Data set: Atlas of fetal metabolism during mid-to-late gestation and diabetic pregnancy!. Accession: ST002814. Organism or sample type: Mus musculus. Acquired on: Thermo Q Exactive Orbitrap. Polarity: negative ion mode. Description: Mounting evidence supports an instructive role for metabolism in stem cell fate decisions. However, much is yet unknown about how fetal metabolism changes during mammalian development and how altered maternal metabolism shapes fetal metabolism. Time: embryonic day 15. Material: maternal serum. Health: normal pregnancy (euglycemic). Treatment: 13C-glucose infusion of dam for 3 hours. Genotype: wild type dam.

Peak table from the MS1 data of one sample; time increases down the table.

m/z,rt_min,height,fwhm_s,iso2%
247.0269,2.33,9.6e4,24,-
188.0336,2.33,8.1e4,40,-
184.9317,2.33,5.0e4,99,-
337.2007,2.33,4.3e4,43,-
133.0497,2.33,4.2e4,39,-
182.9370,2.38,1.5e5,62,-
206.1382,2.38,1.3e5,39,-
381.2014,2.38,4.4e4,146,-
133.0854,2.43,4.3e5,28,-
241.0816,2.43,1.7e5,37,-
109.0276,2.43,5.6e4,18,-
241.1433,2.43,3.0e4,34,-
146.0264,2.49,2.7e5,43,-
144.0649,2.49,1.6e5,52,-
415.0799,2.49,1.2e5,28,-
99.0072,2.49,1.1e5,46,-
138.0180,2.49,1.1e5,85,-
337.0372,2.49,7.7e4,31,-
277.0587,2.49,4.5e4,28,-
174.0215,2.49,4.1e4,46,-
93.0161,2.49,3.4e4,250,-
121.0391,2.54,4.2e5,28,-
217.0162,2.54,1.4e5,31,-
98.9542,2.54,1.1e5,15,-
263.0585,2.54,1.0e5,43,-
229.1180,2.54,5.2e4,52,-
242.0116,2.54,4.0e4,34,-
277.1073,2.54,3.4e4,18,-
257.0766,2.54,2.8e4,25,-
183.0299,2.59,1.1e5,61,-
242.9816,2.59,1.1e5,40,-
173.0438,2.59,1.0e5,52,-
244.9632,2.59,7.1e4,306,-
131.0333,2.59,6.9e4,71,-
235.1174,2.59,4.3e4,55,-
184.9510,2.59,3.7e4,93,-
161.0804,2.59,3.6e4,40,-
304.0773,2.59,3.2e4,18,-
176.0371,2.64,2.5e5,49,-
417.1174,2.64,1.2e5,58,-
361.0444,2.64,7.6e4,52,-
186.0755,2.64,6.9e4,61,-
74.0232,2.64,3.2e4,55,-
229.0706,2.64,2.8e4,37,-
231.0762,2.69,1.7e5,43,-
144.0108,2.69,6.3e4,46,-
100.0210,2.69,5.3e4,34,-
211.0361,2.69,3.4e4,43,-
114.0544,2.69,2.6e4,28,-
142.0493,2.74,2.7e5,46,-
182.9895,2.74,1.4e5,89,-
134.0455,2.74,9.2e4,40,-
96.9585,2.74,7.6e4,28,-
229.1433,2.74,5.6e4,80,-
367.0800,2.74,5.3e4,19,-
87.0524,2.74,5.1e4,31,-
199.0168,2.74,2.7e4,19,-
174.0544,2.74,2.6e4,25,-
413.1370,2.74,2.6e4,22,-
164.9823,2.74,2.5e4,25,-
113.0340,2.79,1.3e5,31,-
177.0213,2.79,8.8e4,34,-
138.0544,2.79,8.7e4,43,-
191.0810,2.79,5.7e4,40,-
224.0316,2.79,3.0e4,34,-
165.0306,2.79,2.6e4,19,-
166.0211,2.79,2.5e4,47,-
295.1288,2.79,2.0e4,25,-
188.0008,2.84,3.2e5,25,-
182.8983,2.84,1.4e5,28,-
186.0546,2.84,8.5e4,37,-
180.0321,2.84,4.2e4,40,-
298.9554,2.84,3.4e4,40,-
249.1483,2.84,2.7e4,82,-
169.0161,2.84,2.6e4,28,-
119.0697,2.90,1.9e5,34,-
199.0597,2.90,1.4e5,19,-
155.0697,2.90,1.2e5,22,-
182.9541,2.90,1.0e5,100,-
154.0619,2.90,7.2e4,16,-
277.1181,2.90,2.6e4,37,-
138.9398,2.90,2.0e4,60,-
151.0149,2.95,7.3e4,40,-
353.0644,2.95,6.3e4,21,-
401.0642,2.95,2.7e4,25,-
158.0444,2.95,2.2e4,44,-
281.0880,2.95,2.1e4,28,-
217.0024,3.00,3.2e5,34,-
188.0914,3.00,1.5e5,88,-
227.0659,3.00,1.0e5,31,-
218.9995,3.00,9.8e4,34,-
184.9664,3.00,7.9e4,78,-
182.9296,3.00,4.4e4,46,-
280.2016,3.00,3.7e4,28,-
152.0448,3.00,3.4e4,40,-
166.9558,3.00,3.2e4,104,-
219.0863,3.00,2.3e4,53,-
111.0066,3.00,2.1e4,28,-
220.1456,3.00,2.1e4,63,-
261.0427,3.05,4.1e5,44,7
233.0112,3.05,8.4e4,34,-
203.0007,3.05,7.4e4,24,-
116.9579,3.05,5.4e4,261,-
153.0306,3.05,4.6e4,40,-
203.9957,3.05,3.6e4,21,-
182.9760,3.05,3.2e4,18,-
290.0619,3.05,3.1e4,21,-
143.0526,3.05,2.3e4,25,-
253.0851,3.05,2.1e4,44,-
206.0451,3.10,1.2e5,168,-
415.1522,3.10,4.7e4,18,-
182.9483,3.10,3.8e4,40,-
167.0454,3.10,3.7e4,56,-
103.0265,3.10,3.4e4,47,-
243.1336,3.10,3.2e4,103,-
252.0865,3.10,3.1e4,40,-
87.0350,3.10,2.7e4,34,-
103.0416,3.10,2.0e4,18,-
182.8980,3.15,1.1e5,15,-
215.1023,3.15,1.1e5,40,-
198.9528,3.15,1.0e5,119,-
226.0471,3.15,8.6e4,24,-
172.0600,3.15,4.3e4,107,-
188.9379,3.15,3.7e4,78,-
378.0302,3.15,3.3e4,18,-
103.0106,3.15,2.9e4,22,-
149.0452,3.15,2.8e4,18,-
136.0388,3.15,2.2e4,50,-
180.0652,3.15,2.1e4,63,-
275.9340,3.15,2.0e4,54,-
218.1020,3.20,3.1e5,75,-
222.0758,3.20,2.0e5,47,18
336.8970,3.20,4.7e4,144,-
182.9739,3.20,4.3e4,59,-
259.0132,3.20,3.6e4,44,-
349.0009,3.20,3.6e4,19,-
197.9564,3.20,2.6e4,88,-
353.1955,3.20,2.4e4,60,-
165.0392,3.20,2.4e4,69,-
111.0316,3.20,2.2e4,13,-
179.0335,3.25,3.9e5,31,-
182.9348,3.25,1.4e5,41,-
112.0217,3.25,1.2e5,28,-
182.9919,3.25,1.1e5,24,-
298.9121,3.25,5.3e4,97,-
136.9897,3.25,3.9e4,28,-
279.9945,3.25,3.6e4,22,-
182.9440,3.25,3.2e4,34,-
199.9952,3.25,2.8e4,31,-
195.0318,3.25,2.5e4,38,-
151.0110,3.25,2.5e4,16,-
257.0767,3.25,1.9e4,35,-
207.0861,3.30,1.2e5,41,-
212.0376,3.30,9.5e4,19,-
194.9045,3.30,2.9e4,94,-
133.0506,3.30,2.4e4,38,-
138.9859,3.30,2.3e4,79,-
86.0231,3.30,1.7e4,44,-
132.0108,3.36,2.5e5,41,-
79.9554,3.36,1.7e5,16,-
211.9171,3.36,1.5e5,19,-
440.0748,3.36,1.5e5,19,-
90.0172,3.36,1.4e5,41,-
273.9757,3.36,8.3e4,25,-
151.0054,3.36,5.0e4,63,-
212.0415,3.36,4.9e4,28,-
431.1106,3.36,4.5e4,16,-
428.1113,3.36,4.2e4,16,-
454.0906,3.36,3.9e4,13,-
211.9839,3.36,3.9e4,16,-
439.0560,3.36,2.5e4,19,-
184.9679,3.36,2.0e4,41,-
289.9496,3.36,1.9e4,19,-
446.9918,3.41,3.8e5,19,-
233.9830,3.41,3.4e5,22,-
423.0884,3.41,2.5e5,25,7
385.9659,3.41,1.7e5,19,-
425.0101,3.41,1.4e5,16,-
171.0760,3.41,7.2e4,60,-
132.0433,3.41,7.0e4,22,-
489.9389,3.41,6.0e4,19,-
462.9658,3.41,5.8e4,16,-
122.0231,3.41,5.7e4,63,-
483.0627,3.41,5.4e4,13,-
507.9490,3.41,5.3e4,22,-
249.9571,3.41,4.6e4,25,-
658.0795,3.41,4.2e4,13,-
341.0865,3.41,3.8e4,60,-
463.9424,3.41,3.8e4,16,-
401.0440,3.41,3.6e4,22,-
445.0700,3.41,2.9e4,25,-
528.0725,3.41,2.7e4,13,-
256.0929,3.41,2.5e4,35,-
183.1011,3.41,2.0e4,35,-
114.0180,3.41,1.9e4,32,-
165.0541,3.47,2.6e5,35,-
211.9664,3.47,1.9e5,22,-
212.0823,3.47,1.6e5,25,-
211.9217,3.47,9.1e4,29,-
153.0176,3.47,7.0e4,26,-
119.0486,3.47,6.0e4,38,-
137.0339,3.47,4.2e4,107,-
114.9564,3.47,2.2e4,79,-
183.0274,3.52,1.3e5,51,-
315.0014,3.52,9.7e4,19,-
221.0288,3.52,7.2e4,57,-
212.0451,3.52,4.5e4,19,-
121.0643,3.52,3.3e4,45,-
675.2911,3.52,2.9e4,16,-
269.0777,3.52,2.0e4,29,-
124.0388,3.52,1.8e4,47,-
261.1485,3.52,1.7e4,26,-
202.0707,3.57,5.7e4,35,-
407.0133,3.57,5.0e4,16,-
324.0015,3.57,4.5e4,16,-
130.0211,3.57,2.8e4,35,-
185.0120,3.62,2.9e5,54,-
145.0489,3.62,2.1e5,45,9
164.0007,3.62,9.9e4,38,-
363.0012,3.62,7.6e4,16,-
538.0681,3.62,4.8e4,19,-
561.0431,3.62,3.6e4,22,-
300.9859,3.62,3.5e4,16,-
411.0398,3.62,2.9e4,16,-
256.1542,3.62,2.1e4,13,-
135.0282,3.62,1.8e4,16,-
239.0912,3.62,1.7e4,54,-
186.0098,3.62,1.4e4,16,-
161.0075,3.68,2.3e5,35,-
174.0545,3.68,2.2e5,32,-
371.0324,3.68,2.1e5,57,-
103.0495,3.68,1.2e5,16,-
110.9741,3.68,9.4e4,22,-
210.9847,3.68,6.5e4,26,-
184.9861,3.68,5.0e4,57,-
370.9532,3.68,4.5e4,26,-
166.0394,3.68,4.3e4,16,-
400.0900,3.68,4.2e4,44,-
220.9349,3.68,4.1e4,97,-
401.0076,3.68,2.8e4,16,-
130.0646,3.68,2.6e4,19,-
112.0387,3.68,2.5e4,66,-
193.0806,3.68,1.6e4,13,-
103.0655,3.73,9.6e4,44,-
258.9198,3.73,8.8e4,147,-
276.9304,3.73,7.2e4,101,-
190.0704,3.73,6.8e4,63,-
219.1055,3.73,3.4e4,70,-
373.0524,3.73,2.3e4,19,-
169.0604,3.73,2.0e4,26,-
266.0095,3.73,1.4e4,35,-
100.0024,3.79,1.8e5,35,-
72.9915,3.79,1.4e5,35,-
103.0273,3.79,1.3e5,41,-
147.0646,3.79,9.4e4,51,-
103.0418,3.79,6.0e4,35,-
120.0108,3.79,5.4e4,35,-
165.9943,3.79,4.3e4,48,-
353.0320,3.79,2.9e4,54,-
169.0855,3.79,2.3e4,16,-
410.0402,3.79,1.6e4,16,-
339.9815,3.84,9.6e4,32,-
103.0348,3.84,6.4e4,16,-
190.0164,3.84,5.2e4,57,-
164.0565,3.84,5.0e4,32,-
235.0711,3.84,3.3e4,16,-
135.9434,3.84,3.0e4,94,-
203.0311,3.84,3.0e4,26,-
216.0862,3.84,2.4e4,32,-
362.9679,3.84,2.3e4,23,-
275.0854,3.84,1.8e4,19,-
196.0270,3.89,3.3e5,44,-
164.0936,3.89,7.0e4,41,-
182.9298,3.89,5.1e4,29,-
166.0401,3.89,3.9e4,19,-
251.0582,3.89,3.4e4,47,-
179.0100,3.89,3.1e4,26,-
184.8948,3.89,3.0e4,26,-
166.1094,3.89,2.7e4,85,-
394.0908,3.89,2.4e4,19,-
144.0286,3.89,1.8e4,29,-
410.0856,3.95,4.3e5,28,-
456.0698,3.95,3.4e5,25,-
89.0440,3.95,2.7e5,13,-
182.8976,3.95,1.5e5,57,-
103.0105,3.95,1.3e5,48,-
103.0667,3.95,1.1e5,32,-
292.1390,3.95,1.1e5,48,-
269.0655,3.95,1.1e5,47,-
326.1230,3.95,6.7e4,54,-
454.1478,3.95,5.6e4,28,-
163.0384,3.95,3.5e4,38,-
149.0439,3.95,3.2e4,38,-
465.0975,3.95,3.1e4,19,-
351.1309,3.95,2.9e4,19,-
226.1073,3.95,2.7e4,88,-
111.0070,3.95,2.5e4,51,-
298.1588,3.95,2.5e4,26,-
200.0017,3.95,1.9e4,48,-
408.1393,4.00,2.7e5,35,-
327.0222,4.00,2.0e5,19,-
82.9525,4.00,1.3e5,25,-
425.1184,4.00,1.1e5,28,-
147.0435,4.00,1.0e5,41,-
199.0366,4.00,9.4e4,47,-
265.0430,4.00,9.1e4,31,-
164.0482,4.00,6.9e4,31,-
164.1254,4.00,6.9e4,22,-
329.0193,4.00,6.7e4,19,-
296.0986,4.00,6.7e4,38,-
200.0596,4.00,6.2e4,31,-
312.0711,4.00,4.6e4,41,-
185.0276,4.00,4.5e4,31,-
458.0855,4.00,4.3e4,13,-
182.9970,4.00,3.8e4,13,-
412.1015,4.00,3.3e4,32,-
103.0528,4.00,3.1e4,16,-
175.0231,4.00,2.8e4,29,-
103.0452,4.00,2.8e4,29,-
440.0961,4.00,2.7e4,16,-
355.0142,4.00,2.6e4,19,-
353.1132,4.00,2.5e4,13,-
89.0343,4.05,4.4e5,13,-
92.0557,4.05,3.6e5,25,-
89.0107,4.05,3.5e5,16,-
201.0561,4.05,2.4e5,35,-
90.0352,4.05,2.1e5,13,-
92.0396,4.05,1.8e5,19,-
90.0483,4.05,1.7e5,25,-
92.0445,4.05,1.0e5,34,-
433.0713,4.05,9.9e4,28,-
92.0373,4.05,9.1e4,31,-
122.9659,4.05,7.6e4,125,-
84.9497,4.05,5.7e4,19,-
615.1004,4.05,4.0e4,16,-
248.0528,4.05,3.7e4,22,-
160.0386,4.05,3.5e4,31,-
377.1042,4.05,3.3e4,32,-
340.0832,4.05,3.2e4,44,-
215.1274,4.05,2.5e4,48,-
245.0766,4.10,4.3e5,38,-
189.0540,4.10,3.0e5,10,-
221.0108,4.10,1.9e5,16,-
193.0608,4.10,1.6e5,31,-
92.0368,4.10,1.0e5,25,-
133.0486,4.10,8.7e4,48,-
115.0189,4.10,8.6e4,28,-
103.0259,4.10,8.3e4,28,-
337.0744,4.10,6.4e4,60,-
133.0297,4.10,5.7e4,34,-
372.0361,4.10,5.3e4,54,-
166.0743,4.10,5.1e4,51,-
342.0908,4.10,4.5e4,47,-
177.0752,4.10,4.3e4,79,-
437.0655,4.10,4.0e4,19,-
96.0075,4.10,3.6e4,237,-
102.0366,4.10,3.4e4,246,-
327.0433,4.10,3.0e4,16,-
139.0496,4.10,2.8e4,41,-
232.0860,4.10,2.8e4,19,-
111.0312,4.10,2.6e4,19,-
167.0523,4.10,2.5e4,144,-
243.0609,4.16,3.7e5,44,-
168.0485,4.16,1.3e5,278,-
183.0411,4.16,1.3e5,50,-
404.1292,4.16,7.9e4,31,-
179.0544,4.16,5.1e4,22,-
93.0330,4.16,5.0e4,156,-
339.0809,4.16,4.4e4,50,-
333.0922,4.16,4.4e4,16,-
377.1403,4.16,4.2e4,63,-
427.1101,4.16,3.4e4,25,-
425.0948,4.16,3.2e4,25,-
85.0027,4.16,3.1e4,168,-
271.0722,4.16,2.8e4,28,-
267.0586,4.16,2.7e4,13,-
253.0850,4.16,2.5e4,25,-
189.0561,4.21,3.4e5,19,55
89.0274,4.21,2.8e5,34,-
263.0220,4.21,1.4e5,28,-
287.9884,4.21,1.0e5,31,-
115.0020,4.21,9.9e4,73,-
338.0354,4.21,9.0e4,44,-
235.0809,4.21,8.1e4,41,-
341.0779,4.21,6.2e4,28,-
269.9779,4.21,5.3e4,28,-
338.0775,4.21,4.9e4,44,-
94.0484,4.21,4.6e4,31,-
359.1232,4.21,4.6e4,44,-
410.1548,4.21,4.5e4,35,-
150.0214,4.21,3.8e4,44,-
137.0259,4.21,3.5e4,201,-
187.0234,4.21,3.5e4,25,-
322.0907,4.21,3.3e4,12,-
167.0159,4.21,2.9e4,41,-
188.0550,4.21,2.9e4,88,-
250.1436,4.21,2.8e4,222,-
298.1046,4.21,2.5e4,47,-
230.9849,4.21,2.3e4,122,-
92.0427,4.26,4.0e5,28,-
